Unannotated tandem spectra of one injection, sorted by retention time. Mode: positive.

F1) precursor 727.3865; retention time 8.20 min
-----
161.900 Th / 70
164.063 Th / 55
236.878 Th / 61
272.735 Th / 64
321.370 Th / 60
321.989 Th / 55
369.183 Th / 376
392.303 Th / 57
460.360 Th / 64
557.205 Th / 181
613.269 Th / 882
655.243 Th / 61
669.333 Th / 999
671.728 Th / 59
-----

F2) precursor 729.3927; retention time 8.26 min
-----
669.277 Th / 154
670.360 Th / 999
671.342 Th / 627
-----

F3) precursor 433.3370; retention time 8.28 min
-----
134.091 Th / 37
136.106 Th / 37
162.111 Th / 180
163.095 Th / 36
163.117 Th / 639
164.101 Th / 41
191.112 Th / 86
192.096 Th / 40
204.100 Th / 55
205.106 Th / 999
206.112 Th / 946
223.139 Th / 602
372.310 Th / 61
373.317 Th / 223
-----

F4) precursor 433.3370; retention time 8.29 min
-----
205.120 Th / 139
206.109 Th / 114
223.137 Th / 999
372.333 Th / 55
373.307 Th / 139
400.324 Th / 209
401.287 Th / 610
414.335 Th / 97
415.335 Th / 145
-----

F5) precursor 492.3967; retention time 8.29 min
-----
121.082 Th / 294
188.128 Th / 325
218.982 Th / 314
252.016 Th / 315
266.893 Th / 299
421.130 Th / 371
427.715 Th / 316
432.182 Th / 302
433.272 Th / 999
442.265 Th / 333
442.789 Th / 376
448.304 Th / 328
458.857 Th / 343
467.779 Th / 350
-----

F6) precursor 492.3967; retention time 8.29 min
-----
404.274 Th / 201
408.083 Th / 272
430.979 Th / 182
432.212 Th / 461
433.251 Th / 491
434.359 Th / 763
435.520 Th / 259
447.374 Th / 477
456.449 Th / 203
457.291 Th / 217
473.470 Th / 638
474.300 Th / 999
475.317 Th / 714
483.810 Th / 400
-----

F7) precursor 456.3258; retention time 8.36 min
-----
371.221 Th / 8
438.336 Th / 16
439.292 Th / 19
456.330 Th / 999
-----

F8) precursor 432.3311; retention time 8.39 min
-----
120.028 Th / 214
133.073 Th / 45
166.028 Th / 999
204.081 Th / 47
205.129 Th / 95
222.125 Th / 569
372.262 Th / 92
386.410 Th / 192
399.296 Th / 81
400.250 Th / 413
413.441 Th / 50
414.376 Th / 447
415.174 Th / 175
-----

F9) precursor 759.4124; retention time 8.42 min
-----
241.063 Th / 57
245.095 Th / 101
301.157 Th / 38
371.199 Th / 60
401.210 Th / 999
701.360 Th / 495
-----

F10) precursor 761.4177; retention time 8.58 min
-----
543.326 Th / 103
650.251 Th / 31
676.129 Th / 31
677.433 Th / 35
701.362 Th / 126
702.458 Th / 770
703.427 Th / 999
723.148 Th / 32
743.541 Th / 176
744.656 Th / 72
-----

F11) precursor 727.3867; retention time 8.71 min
-----
427.214 Th / 174
650.485 Th / 82
653.374 Th / 107
664.543 Th / 59
667.307 Th / 179
669.409 Th / 999
671.347 Th / 322
681.989 Th / 66
691.156 Th / 66
698.601 Th / 77
709.370 Th / 199
710.424 Th / 91
718.544 Th / 157
727.388 Th / 777
-----

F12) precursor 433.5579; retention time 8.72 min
-----
114.066 Th / 39
133.083 Th / 999
-----

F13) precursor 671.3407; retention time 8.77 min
-----
181.027 Th / 250
283.110 Th / 121
313.121 Th / 264
314.124 Th / 243
369.184 Th / 669
370.187 Th / 957
371.190 Th / 335
557.208 Th / 162
558.211 Th / 578
559.214 Th / 312
613.270 Th / 130
614.274 Th / 999
615.277 Th / 702
671.340 Th / 378
-----

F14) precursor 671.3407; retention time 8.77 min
-----
369.186 Th / 43
370.190 Th / 54
558.248 Th / 54
613.581 Th / 201
614.328 Th / 999
615.183 Th / 550
671.341 Th / 67
-----

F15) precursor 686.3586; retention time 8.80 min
-----
431.002 Th / 153
571.882 Th / 75
601.067 Th / 125
609.083 Th / 77
625.742 Th / 169
626.480 Th / 114
627.283 Th / 96
628.410 Th / 87
630.344 Th / 93
647.697 Th / 68
648.656 Th / 109
651.443 Th / 96
668.561 Th / 329
669.497 Th / 999
-----

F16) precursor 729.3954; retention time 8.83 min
-----
644.089 Th / 34
669.255 Th / 228
670.364 Th / 281
671.330 Th / 999
699.402 Th / 32
711.487 Th / 184
712.632 Th / 48
-----

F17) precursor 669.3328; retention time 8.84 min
-----
181.027 Th / 184
189.032 Th / 37
227.048 Th / 32
245.095 Th / 80
283.110 Th / 121
313.121 Th / 325
369.184 Th / 999
383.200 Th / 33
501.146 Th / 42
557.208 Th / 568
613.271 Th / 938
669.334 Th / 401
-----

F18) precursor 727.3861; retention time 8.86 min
-----
342.329 Th / 89
363.160 Th / 76
613.479 Th / 69
641.790 Th / 127
651.476 Th / 69
667.222 Th / 232
669.405 Th / 999
684.592 Th / 74
692.134 Th / 71
701.726 Th / 167
707.508 Th / 90
709.782 Th / 177
710.724 Th / 90
727.381 Th / 743
-----

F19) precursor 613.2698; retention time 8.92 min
-----
181.027 Th / 85
189.032 Th / 52
195.042 Th / 56
227.047 Th / 46
245.095 Th / 77
283.110 Th / 130
297.126 Th / 37
313.121 Th / 999
369.184 Th / 271
501.145 Th / 79
557.207 Th / 692
613.271 Th / 265
-----

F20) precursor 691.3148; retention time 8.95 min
-----
184.159 Th / 176
597.241 Th / 136
606.000 Th / 250
607.222 Th / 201
615.567 Th / 142
631.452 Th / 478
633.206 Th / 601
634.041 Th / 214
635.494 Th / 222
647.544 Th / 171
672.662 Th / 150
673.507 Th / 999
674.473 Th / 429
682.774 Th / 203
-----

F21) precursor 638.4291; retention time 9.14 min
-----
165.032 Th / 152
241.063 Th / 58
297.126 Th / 84
298.130 Th / 60
353.189 Th / 552
354.192 Th / 646
525.221 Th / 84
526.225 Th / 233
581.283 Th / 167
582.288 Th / 999
-----

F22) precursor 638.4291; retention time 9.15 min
-----
353.190 Th / 50
354.177 Th / 58
526.240 Th / 39
581.304 Th / 130
582.278 Th / 999
-----

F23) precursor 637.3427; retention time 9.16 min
-----
165.032 Th / 143
241.063 Th / 78
297.126 Th / 117
353.189 Th / 999
393.088 Th / 38
525.159 Th / 44
525.223 Th / 243
581.285 Th / 947
637.345 Th / 990
-----

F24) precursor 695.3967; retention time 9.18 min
-----
353.188 Th / 61
581.280 Th / 177
637.344 Th / 999
695.396 Th / 437
-----

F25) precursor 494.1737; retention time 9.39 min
-----
95.085 Th / 37
109.101 Th / 33
123.118 Th / 37
213.044 Th / 54
283.264 Th / 999
320.226 Th / 63
-----

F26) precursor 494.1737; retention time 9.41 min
-----
283.240 Th / 61
434.222 Th / 62
435.258 Th / 52
449.333 Th / 32
450.218 Th / 37
458.081 Th / 39
459.203 Th / 36
475.556 Th / 175
476.494 Th / 273
477.384 Th / 999
-----

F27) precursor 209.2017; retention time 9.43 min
-----
111.126 Th / 31
135.078 Th / 95
149.065 Th / 309
152.182 Th / 144
163.199 Th / 86
167.122 Th / 267
181.159 Th / 73
182.188 Th / 302
191.135 Th / 999
192.130 Th / 72
-----

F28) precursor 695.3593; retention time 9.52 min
-----
184.035 Th / 999
185.055 Th / 159
365.036 Th / 111
413.329 Th / 273
414.236 Th / 617
507.150 Th / 89
607.334 Th / 99
621.338 Th / 194
626.657 Th / 89
634.684 Th / 119
635.386 Th / 228
637.321 Th / 294
657.043 Th / 175
677.390 Th / 356
-----

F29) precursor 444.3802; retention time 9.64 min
-----
257.118 Th / 54
285.301 Th / 53
314.161 Th / 46
342.312 Th / 271
357.187 Th / 41
359.032 Th / 140
367.178 Th / 46
384.237 Th / 113
385.235 Th / 91
386.433 Th / 46
408.382 Th / 117
409.231 Th / 175
426.390 Th / 325
427.283 Th / 999
-----

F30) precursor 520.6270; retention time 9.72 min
-----
435.072 Th / 35
460.049 Th / 70
461.199 Th / 59
462.518 Th / 999
502.276 Th / 86
503.309 Th / 562
514.304 Th / 40
-----

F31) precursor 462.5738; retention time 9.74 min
-----
143.119 Th / 288
145.058 Th / 696
304.305 Th / 68
402.446 Th / 36
429.723 Th / 45
444.466 Th / 111
445.547 Th / 999
-----

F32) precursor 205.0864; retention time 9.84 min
-----
99.129 Th / 92
145.148 Th / 210
147.186 Th / 137
149.138 Th / 999
152.085 Th / 40
159.049 Th / 122
163.141 Th / 521
164.093 Th / 48
169.090 Th / 104
178.045 Th / 41
202.103 Th / 112
-----

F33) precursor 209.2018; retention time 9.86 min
-----
99.002 Th / 35
110.939 Th / 35
123.156 Th / 45
124.160 Th / 44
139.123 Th / 160
149.063 Th / 419
151.166 Th / 126
152.123 Th / 264
162.997 Th / 75
166.210 Th / 82
167.125 Th / 333
177.177 Th / 39
181.154 Th / 101
191.128 Th / 999
-----

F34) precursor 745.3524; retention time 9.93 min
-----
509.282 Th / 38
685.366 Th / 31
687.311 Th / 999
727.479 Th / 228
728.645 Th / 176
-----

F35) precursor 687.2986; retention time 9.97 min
-----
198.993 Th / 189
331.087 Th / 226
387.150 Th / 653
519.112 Th / 144
575.175 Th / 764
631.237 Th / 999
687.300 Th / 224
-----

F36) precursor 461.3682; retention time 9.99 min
-----
163.140 Th / 30
205.132 Th / 198
206.118 Th / 164
222.158 Th / 57
223.158 Th / 999
400.401 Th / 68
401.354 Th / 181
428.397 Th / 255
429.354 Th / 698
442.409 Th / 110
443.378 Th / 165
-----

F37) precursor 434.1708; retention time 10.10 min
-----
237.065 Th / 270
385.071 Th / 999
416.912 Th / 475
-----

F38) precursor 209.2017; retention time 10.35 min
-----
113.033 Th / 50
123.160 Th / 61
124.146 Th / 53
133.143 Th / 52
149.060 Th / 345
151.158 Th / 143
152.159 Th / 240
153.168 Th / 52
163.144 Th / 105
167.076 Th / 343
181.050 Th / 87
182.189 Th / 311
191.094 Th / 999
192.241 Th / 164
-----

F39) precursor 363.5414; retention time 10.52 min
-----
90.126 Th / 772
94.976 Th / 594
99.924 Th / 572
109.101 Th / 768
117.855 Th / 580
123.081 Th / 893
123.117 Th / 687
135.118 Th / 675
183.076 Th / 551
187.029 Th / 540
204.942 Th / 999
208.914 Th / 543
261.150 Th / 597
303.155 Th / 753
-----

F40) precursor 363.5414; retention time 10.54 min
-----
123.057 Th / 231
195.178 Th / 230
247.200 Th / 520
265.226 Th / 208
302.888 Th / 999
304.081 Th / 332
305.076 Th / 491
306.118 Th / 237
307.240 Th / 346
319.239 Th / 205
321.232 Th / 266
327.365 Th / 318
344.790 Th / 385
347.677 Th / 178
-----

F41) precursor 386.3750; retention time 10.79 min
-----
181.216 Th / 91
255.158 Th / 145
283.119 Th / 92
310.207 Th / 125
323.230 Th / 82
326.231 Th / 83
327.185 Th / 116
328.219 Th / 97
331.168 Th / 166
343.197 Th / 95
350.360 Th / 97
351.244 Th / 126
368.321 Th / 429
369.267 Th / 999
-----

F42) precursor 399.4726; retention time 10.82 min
-----
199.124 Th / 148
255.194 Th / 84
267.118 Th / 72
269.191 Th / 41
299.171 Th / 906
300.217 Th / 40
311.302 Th / 999
339.199 Th / 79
341.241 Th / 42
343.270 Th / 60
353.312 Th / 51
358.438 Th / 940
363.208 Th / 35
381.231 Th / 243
-----

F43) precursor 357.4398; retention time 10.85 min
-----
196.977 Th / 134
209.196 Th / 163
211.202 Th / 136
225.186 Th / 291
239.185 Th / 99
255.236 Th / 109
267.136 Th / 138
269.233 Th / 133
283.207 Th / 246
297.185 Th / 230
310.315 Th / 293
321.267 Th / 151
339.290 Th / 999
354.792 Th / 110
-----

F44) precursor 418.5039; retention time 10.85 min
-----
357.440 Th / 147
376.457 Th / 999
377.461 Th / 286
-----

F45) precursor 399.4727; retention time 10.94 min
-----
199.149 Th / 149
255.215 Th / 94
267.136 Th / 75
269.082 Th / 61
299.140 Th / 999
300.115 Th / 60
311.269 Th / 225
325.038 Th / 39
339.195 Th / 99
341.316 Th / 91
353.218 Th / 56
363.276 Th / 34
381.235 Th / 240
382.203 Th / 70
-----

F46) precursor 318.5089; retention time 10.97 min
-----
95.132 Th / 944
98.122 Th / 43
111.150 Th / 999
138.160 Th / 54
154.175 Th / 48
169.161 Th / 36
206.244 Th / 177
229.241 Th / 35
234.127 Th / 44
243.182 Th / 47
256.752 Th / 55
271.753 Th / 62
301.306 Th / 61
-----

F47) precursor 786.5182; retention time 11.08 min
-----
311.378 Th / 311
468.397 Th / 277
568.274 Th / 600
629.521 Th / 270
636.481 Th / 627
701.201 Th / 459
704.782 Th / 221
726.413 Th / 381
727.609 Th / 249
728.602 Th / 418
731.237 Th / 285
751.377 Th / 265
768.417 Th / 616
769.617 Th / 999
-----

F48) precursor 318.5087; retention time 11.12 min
-----
79.070 Th / 111
94.131 Th / 140
95.122 Th / 999
107.128 Th / 150
108.110 Th / 133
157.173 Th / 51
186.237 Th / 89
224.079 Th / 46
301.068 Th / 167
-----

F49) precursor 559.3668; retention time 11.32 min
-----
371.280 Th / 118
427.282 Th / 128
429.215 Th / 184
447.274 Th / 139
459.363 Th / 130
471.202 Th / 131
474.220 Th / 141
499.235 Th / 444
500.479 Th / 142
503.351 Th / 953
523.314 Th / 132
540.526 Th / 258
541.451 Th / 999
542.405 Th / 570
-----

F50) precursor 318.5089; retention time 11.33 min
-----
99.095 Th / 88
108.128 Th / 247
111.152 Th / 999
150.193 Th / 78
157.180 Th / 170
168.996 Th / 204
188.183 Th / 67
208.761 Th / 93
217.987 Th / 81
230.134 Th / 70
234.238 Th / 135
278.161 Th / 102
283.269 Th / 71
301.233 Th / 449
-----

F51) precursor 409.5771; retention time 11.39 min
-----
108.131 Th / 62
109.131 Th / 999
390.991 Th / 39
-----

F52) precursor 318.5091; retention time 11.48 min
-----
97.131 Th / 250
99.130 Th / 208
122.143 Th / 126
127.060 Th / 761
149.944 Th / 231
157.135 Th / 461
165.188 Th / 271
201.223 Th / 187
236.233 Th / 178
263.108 Th / 161
275.214 Th / 122
276.227 Th / 160
282.865 Th / 207
301.218 Th / 999
-----

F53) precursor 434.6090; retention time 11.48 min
-----
134.134 Th / 999
-----

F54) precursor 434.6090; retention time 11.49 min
-----
134.098 Th / 999
135.123 Th / 32
417.224 Th / 93
-----

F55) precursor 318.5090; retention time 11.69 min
-----
97.100 Th / 417
99.078 Th / 331
115.063 Th / 148
129.129 Th / 123
143.142 Th / 352
156.147 Th / 102
157.032 Th / 627
181.182 Th / 91
228.057 Th / 72
274.943 Th / 93
283.101 Th / 78
300.227 Th / 498
301.260 Th / 999
-----

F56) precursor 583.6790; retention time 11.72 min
-----
219.224 Th / 179
455.115 Th / 157
455.929 Th / 88
483.221 Th / 101
485.340 Th / 97
493.324 Th / 133
498.208 Th / 94
523.404 Th / 311
524.420 Th / 133
525.575 Th / 999
547.249 Th / 363
551.610 Th / 132
565.279 Th / 482
566.490 Th / 203
-----

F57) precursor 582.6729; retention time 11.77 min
-----
453.354 Th / 143
467.014 Th / 157
497.082 Th / 223
522.171 Th / 302
523.296 Th / 555
524.413 Th / 651
525.238 Th / 224
526.313 Th / 210
547.043 Th / 416
552.931 Th / 155
564.277 Th / 479
565.365 Th / 999
572.454 Th / 127
573.947 Th / 141
-----

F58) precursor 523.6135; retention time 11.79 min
-----
133.084 Th / 51
162.111 Th / 47
163.117 Th / 474
164.124 Th / 622
191.112 Th / 59
192.096 Th / 50
192.119 Th / 50
204.100 Th / 120
205.106 Th / 801
206.112 Th / 999
207.118 Th / 190
223.139 Th / 255
224.145 Th / 558
505.605 Th / 66
-----

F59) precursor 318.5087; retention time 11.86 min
-----
99.024 Th / 303
157.132 Th / 718
300.354 Th / 995
301.157 Th / 999
-----

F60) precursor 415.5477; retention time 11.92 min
-----
115.095 Th / 999
397.259 Th / 32
-----

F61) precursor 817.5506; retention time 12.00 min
-----
219.129 Th / 90
576.255 Th / 595
632.316 Th / 999
688.395 Th / 255
800.673 Th / 32
-----

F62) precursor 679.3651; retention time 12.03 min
-----
379.302 Th / 57
395.398 Th / 57
396.306 Th / 95
593.956 Th / 65
597.224 Th / 100
605.488 Th / 74
617.071 Th / 94
618.574 Th / 104
619.574 Th / 71
621.490 Th / 122
641.057 Th / 64
661.603 Th / 423
662.566 Th / 999
670.180 Th / 58
-----

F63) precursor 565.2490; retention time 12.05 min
-----
215.128 Th / 45
241.154 Th / 49
271.170 Th / 103
279.012 Th / 52
335.113 Th / 185
453.087 Th / 67
509.159 Th / 999
-----

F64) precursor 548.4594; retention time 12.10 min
-----
413.383 Th / 106
463.285 Th / 162
470.675 Th / 87
475.271 Th / 106
488.252 Th / 335
489.200 Th / 147
490.301 Th / 385
497.479 Th / 89
504.111 Th / 176
512.342 Th / 100
513.226 Th / 167
530.342 Th / 518
531.309 Th / 999
540.204 Th / 205
-----

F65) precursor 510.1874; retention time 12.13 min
-----
223.053 Th / 166
224.056 Th / 131
237.080 Th / 999
238.081 Th / 321
239.077 Th / 737
280.120 Th / 45
454.128 Th / 148
510.190 Th / 190
-----

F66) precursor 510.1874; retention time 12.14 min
-----
237.050 Th / 127
238.070 Th / 46
239.106 Th / 121
454.102 Th / 103
460.286 Th / 54
461.111 Th / 999
-----

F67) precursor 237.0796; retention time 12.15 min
-----
105.134 Th / 42
123.138 Th / 126
152.180 Th / 49
163.142 Th / 59
177.206 Th / 84
179.142 Th / 244
181.142 Th / 44
191.082 Th / 84
193.201 Th / 43
194.161 Th / 58
195.150 Th / 110
209.154 Th / 79
219.122 Th / 999
220.225 Th / 84
-----

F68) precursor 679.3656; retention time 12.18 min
-----
319.201 Th / 116
336.291 Th / 98
477.297 Th / 122
521.370 Th / 132
531.334 Th / 82
533.232 Th / 108
561.458 Th / 88
591.621 Th / 169
594.177 Th / 137
605.537 Th / 87
619.342 Th / 289
621.618 Th / 84
661.483 Th / 999
662.529 Th / 867
-----

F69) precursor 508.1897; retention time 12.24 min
-----
237.020 Th / 312
458.187 Th / 30
459.103 Th / 999
490.288 Th / 44
491.316 Th / 32
-----

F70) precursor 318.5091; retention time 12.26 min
-----
95.096 Th / 310
99.108 Th / 230
111.148 Th / 369
127.102 Th / 210
141.108 Th / 117
157.093 Th / 449
169.040 Th / 121
243.122 Th / 247
258.166 Th / 165
267.143 Th / 96
283.164 Th / 126
300.167 Th / 329
301.178 Th / 999
316.249 Th / 95
-----

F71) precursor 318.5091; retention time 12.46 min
-----
97.119 Th / 189
123.165 Th / 57
127.132 Th / 185
136.997 Th / 47
157.035 Th / 328
169.152 Th / 134
232.925 Th / 76
243.193 Th / 98
258.108 Th / 54
259.097 Th / 182
283.223 Th / 167
299.957 Th / 106
301.140 Th / 999
301.832 Th / 54
-----

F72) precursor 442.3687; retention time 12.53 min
-----
311.171 Th / 118
312.249 Th / 120
313.174 Th / 130
357.096 Th / 534
358.104 Th / 153
369.229 Th / 188
382.259 Th / 588
383.220 Th / 217
384.171 Th / 141
406.360 Th / 129
407.217 Th / 102
424.289 Th / 999
425.243 Th / 793
433.748 Th / 131
-----

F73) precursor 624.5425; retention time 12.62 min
-----
132.985 Th / 51
177.095 Th / 64
221.114 Th / 62
273.223 Th / 72
283.216 Th / 31
327.182 Th / 474
467.327 Th / 999
607.531 Th / 233
-----

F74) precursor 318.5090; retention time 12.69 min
-----
95.119 Th / 177
97.117 Th / 130
99.126 Th / 193
111.147 Th / 166
143.178 Th / 93
157.067 Th / 492
169.101 Th / 105
175.204 Th / 72
183.225 Th / 71
243.057 Th / 112
273.252 Th / 101
283.057 Th / 131
300.153 Th / 163
301.155 Th / 999
-----

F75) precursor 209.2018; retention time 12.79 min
-----
113.112 Th / 35
121.119 Th / 76
139.110 Th / 234
149.017 Th / 546
151.144 Th / 161
163.196 Th / 80
165.212 Th / 39
167.025 Th / 512
173.155 Th / 80
181.199 Th / 35
182.218 Th / 505
191.081 Th / 974
191.965 Th / 132
209.204 Th / 999
-----

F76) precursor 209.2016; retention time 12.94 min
-----
100.092 Th / 74
123.104 Th / 56
135.113 Th / 53
139.137 Th / 210
149.037 Th / 412
151.179 Th / 141
152.187 Th / 120
153.102 Th / 86
163.192 Th / 77
167.072 Th / 272
181.111 Th / 55
182.237 Th / 247
191.106 Th / 999
192.158 Th / 103
-----

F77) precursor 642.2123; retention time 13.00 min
-----
93.928 Th / 84
223.067 Th / 112
237.080 Th / 418
266.998 Th / 106
281.053 Th / 189
285.010 Th / 216
341.021 Th / 132
342.916 Th / 79
355.071 Th / 999
423.939 Th / 78
454.759 Th / 88
466.064 Th / 88
508.956 Th / 79
581.298 Th / 86
-----

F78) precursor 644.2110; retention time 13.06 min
-----
223.113 Th / 64
225.080 Th / 43
357.142 Th / 119
371.146 Th / 125
372.107 Th / 118
373.038 Th / 250
445.136 Th / 40
446.916 Th / 230
559.038 Th / 40
593.945 Th / 113
595.127 Th / 999
609.185 Th / 169
626.687 Th / 50
627.551 Th / 151
-----

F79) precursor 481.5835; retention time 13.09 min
-----
120.078 Th / 36
121.086 Th / 230
181.098 Th / 999
182.187 Th / 37
420.715 Th / 75
448.768 Th / 174
463.445 Th / 54
-----

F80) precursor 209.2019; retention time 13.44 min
-----
100.079 Th / 65
113.117 Th / 51
121.153 Th / 48
124.138 Th / 120
135.176 Th / 66
149.118 Th / 451
151.088 Th / 103
152.178 Th / 198
153.116 Th / 72
163.187 Th / 136
167.010 Th / 465
181.178 Th / 80
182.178 Th / 324
191.074 Th / 999
-----

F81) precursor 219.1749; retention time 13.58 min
-----
97.093 Th / 51
113.044 Th / 85
123.142 Th / 136
135.153 Th / 85
159.012 Th / 481
159.990 Th / 170
161.104 Th / 187
175.189 Th / 87
177.174 Th / 429
191.238 Th / 209
192.144 Th / 61
201.151 Th / 999
202.237 Th / 53
203.081 Th / 337
-----

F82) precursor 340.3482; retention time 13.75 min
-----
227.229 Th / 35
241.245 Th / 37
255.279 Th / 38
269.282 Th / 42
283.321 Th / 32
304.355 Th / 507
305.317 Th / 184
321.373 Th / 33
322.352 Th / 999
323.350 Th / 344
-----

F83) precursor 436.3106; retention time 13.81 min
-----
98.975 Th / 35
376.290 Th / 999
394.300 Th / 187
436.311 Th / 838
-----

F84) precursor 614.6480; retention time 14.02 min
-----
133.086 Th / 184
177.113 Th / 68
194.097 Th / 150
227.202 Th / 78
237.103 Th / 999
596.397 Th / 55
-----

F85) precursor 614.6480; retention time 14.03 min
-----
194.164 Th / 76
237.068 Th / 808
238.067 Th / 62
415.278 Th / 163
554.409 Th / 59
556.515 Th / 292
596.433 Th / 174
597.440 Th / 999
-----

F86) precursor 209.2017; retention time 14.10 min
-----
113.061 Th / 38
124.109 Th / 44
139.115 Th / 245
149.034 Th / 545
151.068 Th / 111
152.167 Th / 215
167.091 Th / 448
182.222 Th / 350
191.094 Th / 999
-----

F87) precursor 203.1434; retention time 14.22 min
-----
105.144 Th / 44
123.058 Th / 63
129.128 Th / 51
133.148 Th / 90
143.164 Th / 999
145.097 Th / 134
147.050 Th / 47
157.075 Th / 73
161.060 Th / 656
162.109 Th / 61
175.177 Th / 523
185.229 Th / 522
187.162 Th / 117
192.972 Th / 50
-----

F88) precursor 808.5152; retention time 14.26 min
-----
241.146 Th / 12
242.193 Th / 10
370.177 Th / 67
371.174 Th / 61
372.178 Th / 24
588.353 Th / 54
589.376 Th / 176
590.344 Th / 132
808.527 Th / 999
-----

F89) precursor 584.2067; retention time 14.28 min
-----
237.080 Th / 999
238.081 Th / 318
239.077 Th / 511
311.099 Th / 53
313.096 Th / 64
-----

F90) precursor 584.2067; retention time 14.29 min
-----
237.059 Th / 172
238.088 Th / 61
239.114 Th / 103
373.180 Th / 43
533.718 Th / 31
534.562 Th / 97
535.175 Th / 999
-----

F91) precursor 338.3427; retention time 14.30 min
-----
198.219 Th / 37
212.260 Th / 53
226.197 Th / 47
240.225 Th / 66
254.288 Th / 62
268.316 Th / 34
282.302 Th / 38
303.302 Th / 468
321.307 Th / 999
-----

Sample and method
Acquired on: LTQ Velos ETD
Run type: pooled QC
Method: lipidomics LC-MS/MS positive mode
Study: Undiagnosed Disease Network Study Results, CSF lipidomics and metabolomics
